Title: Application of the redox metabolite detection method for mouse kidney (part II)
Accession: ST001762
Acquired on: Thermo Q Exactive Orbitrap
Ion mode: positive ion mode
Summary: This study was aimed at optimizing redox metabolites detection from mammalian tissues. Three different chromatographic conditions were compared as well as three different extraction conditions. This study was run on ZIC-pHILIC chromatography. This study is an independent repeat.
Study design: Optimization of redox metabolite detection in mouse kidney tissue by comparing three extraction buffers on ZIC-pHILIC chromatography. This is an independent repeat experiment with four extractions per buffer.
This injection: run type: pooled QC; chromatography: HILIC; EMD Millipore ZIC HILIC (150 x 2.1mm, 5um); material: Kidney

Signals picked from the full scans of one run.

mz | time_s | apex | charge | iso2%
265.056 | 687 | 3.0e6 | 1 | -
233.124 | 687 | 9.9e5 | 1 | -
311.102 | 689 | 4.3e6 | 1 | 5
292.114 | 691 | 9.5e5 | 1 | -
323.145 | 700 | 9.5e5 | 1 | -
104.107 | 702 | 3.6e7 | - | -
175.144 | 704 | 2.3e6 | 1 | -
242.642 | 706 | 9.6e5 | 2 | -
635.142 | 709 | 9.6e5 | 1 | 11
613.160 | 711 | 6.6e6 | 1 | 9
307.083 | 711 | 1.7e6 | 2 | -
556.138 | 719 | 1.2e6 | 1 | 8
203.150 | 722 | 4.1e6 | 1 | -
118.086 | 724 | 1.6e6 | - | -
309.165 | 726 | 1.7e6 | 1 | -
243.965 | 730 | 1.6e6 | 1 | -
118.086 | 737 | 1.4e6 | - | -
118.086 | 750 | 2.4e6 | - | -
298.187 | 752 | 1.9e6 | 1 | -
118.086 | 759 | 1.5e6 | - | -
732.461 | 763 | 9.5e5 | - | -
405.009 | 765 | 2.8e6 | 1 | 3
598.069 | 765 | 2.5e6 | 1 | 5
603.024 | 765 | 1.5e6 | 1 | 5
189.160 | 767 | 1.3e7 | 1 | -
116.071 | 774 | 1.9e6 | 1 | -
133.097 | 774 | 1.5e6 | 1 | -
191.139 | 776 | 1.5e6 | 1 | -
161.128 | 804 | 2.7e6 | 1 | -
325.160 | 820 | 1.2e6 | 1 | -
147.113 | 833 | 2.7e6 | - | -
147.113 | 846 | 1.4e7 | 1 | -
130.086 | 848 | 4.4e6 | 1 | -
246.181 | 857 | 5.3e6 | 1 | 1
175.119 | 861 | 2.2e6 | - | -
175.119 | 872 | 2.3e7 | - | -
137.071 | 875 | 1.0e6 | 1 | -
175.119 | 882 | 4.2e7 | 1 | -
185.127 | 886 | 3.3e6 | - | -
175.119 | 931 | 1.4e6 | - | -
171.149 | 964 | 1.6e6 | - | -
128.953 | 1141 | 2.1e6 | - | -
128.953 | 1158 | 8.2e6 | - | -
446.846 | 1177 | 1.9e6 | - | -
552.811 | 1177 | 1.0e6 | - | -
424.864 | 1177 | 9.9e5 | - | -
486.839 | 1177 | 9.4e5 | - | -
168.946 | 1183 | 4.5e6 | 1 | -
402.882 | 1183 | 9.4e5 | - | -
128.953 | 1184 | 2.6e7 | 1 | 1
234.918 | 1184 | 6.9e6 | - | -
274.910 | 1184 | 4.7e6 | - | -
318.900 | 1184 | 1.7e6 | 1 | 2
296.918 | 1186 | 1.1e6 | - | -
340.882 | 1187 | 2.9e6 | - | -
380.874 | 1187 | 1.9e6 | 1 | -
144.927 | 1202 | 3.8e6 | 1 | -
250.891 | 1204 | 1.6e6 | 1 | 7
160.901 | 1204 | 1.5e6 | - | -
290.884 | 1204 | 1.1e6 | - | -
266.865 | 1208 | 1.2e6 | - | -
176.875 | 1210 | 1.4e6 | - | -
282.839 | 1213 | 1.1e6 | - | -
160.901 | 1214 | 4.3e6 | 1 | -
176.875 | 1222 | 8.0e6 | - | -
94.930 | 1229 | 3.0e6 | - | -
178.873 | 1231 | 2.1e6 | - | -
176.875 | 1234 | 1.0e7 | - | -
160.901 | 1235 | 2.3e6 | - | -
314.787 | 1237 | 1.5e6 | - | -
160.901 | 1256 | 2.4e6 | - | -
